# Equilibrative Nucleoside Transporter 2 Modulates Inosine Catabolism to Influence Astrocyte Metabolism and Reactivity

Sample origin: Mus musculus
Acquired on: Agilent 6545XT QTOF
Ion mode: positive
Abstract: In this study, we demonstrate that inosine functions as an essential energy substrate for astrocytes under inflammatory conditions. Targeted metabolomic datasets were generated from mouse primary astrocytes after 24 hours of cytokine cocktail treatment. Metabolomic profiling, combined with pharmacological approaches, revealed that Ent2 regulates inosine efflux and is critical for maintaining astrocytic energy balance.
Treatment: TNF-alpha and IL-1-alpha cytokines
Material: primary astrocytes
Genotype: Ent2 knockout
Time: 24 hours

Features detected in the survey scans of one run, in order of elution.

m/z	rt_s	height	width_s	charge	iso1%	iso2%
779.609	458	4.7e2	4	-	-	-
281.048	458	4.4e2	7	-	-	-
153.091	458	3.1e2	4	-	-	-
144.102	458	3.7e2	25	-	-	-
100.075	458	2.4e2	4	-	-	-
109.101	459	5.1e2	79	-	-	-
399.346	459	4.2e2	59	-	-	-
143.154	459	3.4e2	11	-	-	-
127.075	459	3.4e2	7	-	-	-
139.075	459	3.0e2	4	-	-	-
115.076	460	4.6e2	125	-	-	-
70.065	460	5.3e2	97	-	-	-
359.123	460	4.2e2	13	-	-	-
55.054	461	4.3e2	16	-	-	-
250.987	461	3.2e2	5	-	-	-
130.141	461	5.8e2	88	-	-	-
109.064	462	3.6e2	8	-	-	-
712.362	462	9.7e2	4	-	-	-
712.076	462	8.4e2	4	-	-	-
712.506	462	6.5e2	4	-	-	-
830.754	462	5.7e2	3	3	78	-
113.115	462	3.2e2	3	-	-	-
137.096	462	3.2e2	5	-	-	-
156.148	462	2.9e2	6	-	-	-
712.220	463	9.6e2	4	-	-	-
830.922	463	5.0e2	4	-	-	-
623.443	463	3.6e2	4	-	-	-
623.317	463	3.4e2	3	-	-	-
711.933	463	3.1e2	2	-	-	-
176.875	463	2.9e2	6	-	-	-
75.092	463	2.6e2	5	-	-	-
142.142	463	3.5e2	5	-	-	-
205.035	463	2.9e2	7	-	-	-
482.269	464	1.4e3	9	-	-	-
712.648	464	5.8e2	4	-	-	-
91.054	465	3.7e2	18	-	-	-
218.185	465	4.7e2	49	-	-	-
281.048	465	2.9e2	8	-	-	-
79.054	466	3.3e2	4	-	-	-
483.272	466	2.7e2	8	-	-	-
136.062	466	7.4e2	64	-	-	-
143.154	467	3.3e2	8	-	-	-
172.181	467	3.1e2	10	-	-	-
113.115	467	3.1e2	7	-	-	-
359.123	468	4.0e2	9	-	-	-
129.102	468	2.5e2	4	-	-	-
128.070	468	2.8e2	6	-	-	-
250.986	469	3.2e2	4	-	-	-
176.875	470	2.9e2	7	-	-	-
429.239	471	2.3e2	3	-	-	-
109.064	472	3.4e2	7	-	-	-
111.080	473	4.9e2	15	-	-	-
375.097	474	3.4e2	15	-	-	-
180.998	475	3.2e2	25	-	-	-
165.054	475	2.9e2	14	-	-	-
127.074	476	3.6e2	15	-	-	-
250.987	476	3.0e2	10	-	-	-
147.168	476	4.7e2	96	-	-	-
122.096	476	2.5e2	5	-	-	-
714.482	477	3.8e2	4	-	-	-
153.091	477	3.2e2	17	-	-	-
206.653	478	5.9e2	17	-	-	-
113.115	478	3.6e2	7	-	-	-
779.244	478	5.9e2	19	-	-	-
955.297	479	5.7e2	23	-	-	-
1074.206	479	3.9e2	5	-	-	-
781.699	479	5.2e2	20	-	-	-
359.123	479	3.3e2	16	-	-	-
139.075	479	2.4e2	3	-	-	-
84.045	480	3.4e2	15	-	-	-
857.670	480	7.8e2	23	-	-	-
954.964	480	7.3e2	26	-	-	-
953.188	480	5.2e2	4	-	-	-
857.470	481	9.2e2	19	-	-	-
714.560	481	8.6e2	24	3	83	-
1074.331	481	4.9e2	22	-	-	-
73.085	481	4.3e2	69	-	-	-
957.294	481	3.2e2	5	-	-	-
781.790	482	4.4e2	17	-	-	-
156.148	482	3.4e2	8	-	-	-
952.298	482	1.1e3	23	-	-	-
957.519	482	2.7e2	4	-	-	-
1074.580	483	2.9e2	5	-	-	-
955.186	483	7.2e2	22	-	-	-
956.738	483	5.2e2	12	-	-	-
153.138	483	5.0e2	57	-	-	-
859.568	483	4.0e2	8	-	-	-
155.069	483	2.5e2	3	-	-	-
1071.458	484	9.8e2	19	-	-	-
1071.585	484	8.3e2	18	-	-	-
1071.208	484	6.5e2	7	-	-	-
954.740	484	5.0e2	23	3	169	-
714.391	484	4.7e2	7	-	-	-
716.474	484	4.4e2	6	-	-	-
109.064	484	3.8e2	12	-	-	-
952.966	485	1.1e3	24	-	-	-
1074.457	485	4.1e2	16	-	-	-
714.810	485	9.9e2	17	-	-	-
857.169	485	6.3e2	25	-	-	-
55.054	485	3.9e2	24	-	-	-
